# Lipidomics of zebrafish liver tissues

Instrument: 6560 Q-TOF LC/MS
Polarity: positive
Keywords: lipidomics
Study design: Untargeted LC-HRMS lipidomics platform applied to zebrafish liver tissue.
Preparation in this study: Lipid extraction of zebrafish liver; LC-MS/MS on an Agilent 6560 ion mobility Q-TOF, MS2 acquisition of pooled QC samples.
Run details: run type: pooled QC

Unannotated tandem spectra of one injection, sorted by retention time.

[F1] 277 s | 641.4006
BEGIN PEAKS
m/z 129.100, I 17
m/z 183.099, I 17
m/z 233.037, I 18
m/z 476.959, I 26
m/z 478.186, I 32
m/z 562.907, I 5
m/z 641.392, I 100
END PEAKS

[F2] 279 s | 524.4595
BEGIN PEAKS
m/z 89.057, I 15
m/z 282.047, I 29
m/z 283.174, I 18
m/z 284.185, I 7
m/z 313.310, I 19
m/z 506.350, I 17
m/z 507.373, I 8
m/z 507.424, I 100
END PEAKS

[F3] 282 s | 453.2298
BEGIN PEAKS
m/z 209.113, I 100
m/z 224.160, I 16
m/z 239.144, I 80
m/z 301.210, I 84
m/z 435.326, I 64
END PEAKS

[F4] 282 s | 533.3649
BEGIN PEAKS
m/z 80.949, I 25
m/z 123.044, I 100
m/z 147.043, I 62
m/z 155.067, I 21
m/z 197.077, I 36
m/z 197.100, I 25
m/z 232.133, I 85
m/z 277.117, I 80
m/z 453.371, I 25
m/z 516.654, I 32
END PEAKS

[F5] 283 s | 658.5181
BEGIN PEAKS
m/z 227.124, I 34
m/z 254.145, I 95
m/z 301.212, I 100
m/z 302.218, I 61
m/z 385.221, I 64
m/z 431.276, I 38
m/z 482.382, I 75
m/z 623.045, I 34
m/z 640.392, I 60
m/z 641.455, I 34
END PEAKS

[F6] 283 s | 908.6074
BEGIN PEAKS
m/z 253.147, I 20
m/z 493.818, I 10
m/z 653.432, I 10
m/z 829.519, I 15
m/z 831.525, I 13
m/z 833.121, I 17
m/z 890.589, I 23
m/z 891.507, I 5
m/z 907.101, I 7
m/z 908.595, I 100
END PEAKS

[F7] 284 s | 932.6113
BEGIN PEAKS
m/z 184.071, I 64
m/z 294.950, I 15
m/z 315.137, I 9
m/z 621.391, I 7
m/z 802.637, I 9
m/z 812.878, I 16
m/z 834.534, I 8
m/z 855.501, I 7
m/z 872.348, I 8
m/z 932.599, I 100
END PEAKS

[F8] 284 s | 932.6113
BEGIN PEAKS
m/z 98.986, I 4
m/z 184.071, I 20
m/z 485.304, I 13
m/z 792.475, I 6
m/z 932.599, I 100
END PEAKS

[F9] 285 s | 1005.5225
BEGIN PEAKS
m/z 479.922, I 21
m/z 772.994, I 5
m/z 778.415, I 11
m/z 795.361, I 8
m/z 1005.509, I 100
END PEAKS

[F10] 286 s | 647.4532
BEGIN PEAKS
m/z 81.067, I 18
m/z 117.998, I 15
m/z 147.116, I 14
m/z 327.219, I 17
m/z 343.199, I 36
m/z 344.203, I 16
m/z 369.239, I 14
m/z 380.071, I 17
m/z 522.358, I 13
m/z 647.452, I 100
END PEAKS

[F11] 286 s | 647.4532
BEGIN PEAKS
m/z 159.034, I 100
m/z 343.198, I 29
m/z 345.128, I 17
m/z 405.263, I 18
m/z 517.251, I 35
m/z 526.896, I 55
END PEAKS

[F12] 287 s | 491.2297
BEGIN PEAKS
m/z 104.992, I 43
m/z 123.039, I 22
m/z 142.055, I 10
m/z 323.101, I 10
m/z 327.227, I 100
m/z 379.169, I 3
m/z 397.176, I 8
m/z 409.234, I 10
m/z 410.226, I 11
m/z 453.217, I 17
END PEAKS

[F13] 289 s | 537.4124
BEGIN PEAKS
m/z 73.066, I 41
m/z 81.032, I 19
m/z 170.081, I 36
m/z 207.032, I 29
m/z 281.172, I 32
m/z 291.203, I 45
m/z 326.967, I 24
m/z 341.012, I 23
m/z 415.034, I 22
m/z 537.409, I 100
END PEAKS

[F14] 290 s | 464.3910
BEGIN PEAKS
m/z 90.091, I 14
m/z 98.980, I 20
m/z 184.075, I 13
m/z 267.001, I 20
m/z 351.178, I 27
m/z 355.070, I 24
m/z 356.063, I 11
m/z 404.279, I 10
m/z 405.268, I 16
m/z 464.385, I 100
END PEAKS

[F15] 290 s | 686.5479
BEGIN PEAKS
m/z 71.085, I 7
m/z 277.215, I 9
m/z 327.226, I 100
m/z 328.230, I 83
m/z 329.232, I 13
m/z 569.409, I 5
m/z 627.284, I 7
m/z 668.601, I 6
m/z 668.865, I 3
END PEAKS

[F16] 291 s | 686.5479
BEGIN PEAKS
m/z 149.095, I 18
m/z 229.140, I 8
m/z 286.176, I 10
m/z 327.228, I 100
m/z 328.230, I 86
m/z 354.215, I 8
m/z 381.299, I 15
m/z 493.395, I 9
m/z 503.071, I 9
m/z 634.479, I 10
END PEAKS

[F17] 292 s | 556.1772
BEGIN PEAKS
m/z 60.055, I 13
m/z 73.065, I 26
m/z 80.946, I 24
m/z 89.060, I 27
m/z 133.088, I 16
m/z 223.068, I 42
m/z 229.145, I 10
m/z 281.053, I 100
m/z 299.078, I 23
m/z 355.071, I 40
END PEAKS

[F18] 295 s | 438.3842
BEGIN PEAKS
m/z 83.086, I 18
m/z 89.057, I 23
m/z 193.121, I 8
m/z 239.147, I 100
END PEAKS

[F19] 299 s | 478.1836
BEGIN PEAKS
m/z 193.160, I 10
m/z 207.028, I 18
m/z 208.030, I 10
m/z 221.083, I 30
m/z 223.064, I 44
m/z 271.116, I 11
m/z 281.051, I 55
m/z 297.081, I 38
m/z 355.070, I 97
m/z 371.102, I 100
END PEAKS

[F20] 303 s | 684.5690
BEGIN PEAKS
m/z 89.061, I 25
m/z 283.048, I 95
m/z 415.247, I 51
m/z 425.359, I 100
m/z 436.883, I 80
m/z 491.423, I 94
m/z 578.356, I 73
m/z 649.482, I 29
m/z 666.579, I 89
m/z 667.537, I 72
END PEAKS

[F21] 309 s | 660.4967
BEGIN PEAKS
m/z 85.100, I 33
m/z 89.058, I 27
m/z 186.992, I 60
m/z 200.203, I 48
m/z 341.309, I 40
m/z 407.234, I 38
m/z 565.393, I 22
m/z 625.441, I 25
m/z 643.507, I 32
m/z 660.488, I 100
END PEAKS

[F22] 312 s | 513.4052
BEGIN PEAKS
m/z 69.069, I 43
m/z 73.028, I 98
m/z 89.005, I 92
m/z 167.142, I 100
m/z 193.083, I 45
m/z 371.165, I 63
m/z 387.201, I 26
END PEAKS

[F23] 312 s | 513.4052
BEGIN PEAKS
m/z 91.054, I 59
m/z 133.075, I 100
m/z 149.055, I 46
m/z 256.109, I 67
m/z 288.201, I 63
m/z 301.176, I 35
m/z 327.202, I 29
m/z 329.219, I 50
m/z 439.286, I 28
m/z 513.405, I 89
END PEAKS

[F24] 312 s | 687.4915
BEGIN PEAKS
m/z 89.059, I 51
m/z 133.084, I 50
m/z 217.024, I 40
m/z 266.993, I 38
m/z 298.347, I 100
m/z 327.196, I 82
m/z 400.982, I 41
m/z 411.177, I 58
m/z 415.033, I 54
m/z 591.358, I 41
END PEAKS

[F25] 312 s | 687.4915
BEGIN PEAKS
m/z 81.069, I 100
m/z 115.075, I 74
m/z 175.112, I 32
m/z 279.152, I 49
m/z 281.048, I 85
m/z 393.297, I 47
m/z 397.239, I 41
m/z 562.135, I 47
m/z 653.128, I 38
m/z 653.475, I 62
END PEAKS

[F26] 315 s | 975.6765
BEGIN PEAKS
m/z 325.173, I 12
m/z 566.696, I 14
m/z 699.518, I 13
m/z 836.494, I 11
m/z 883.585, I 6
m/z 944.547, I 11
m/z 967.640, I 10
m/z 975.666, I 100
END PEAKS

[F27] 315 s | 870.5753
BEGIN PEAKS
m/z 73.064, I 100
m/z 249.144, I 50
m/z 329.241, I 53
m/z 565.334, I 41
m/z 573.000, I 67
m/z 687.489, I 33
m/z 821.870, I 43
END PEAKS

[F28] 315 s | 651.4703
BEGIN PEAKS
m/z 91.056, I 38
m/z 110.035, I 76
m/z 125.021, I 99
m/z 184.074, I 42
m/z 285.250, I 26
m/z 357.150, I 67
m/z 371.218, I 62
m/z 429.215, I 39
m/z 497.399, I 27
m/z 591.246, I 100
END PEAKS

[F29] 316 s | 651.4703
BEGIN PEAKS
m/z 133.064, I 100
m/z 193.084, I 47
m/z 203.181, I 49
m/z 220.084, I 43
m/z 221.082, I 42
m/z 264.204, I 73
m/z 271.320, I 54
m/z 305.150, I 40
m/z 404.313, I 39
m/z 575.431, I 46
END PEAKS

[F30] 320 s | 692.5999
BEGIN PEAKS
m/z 283.204, I 12
m/z 346.208, I 7
m/z 355.258, I 100
m/z 356.259, I 5
m/z 360.329, I 7
END PEAKS
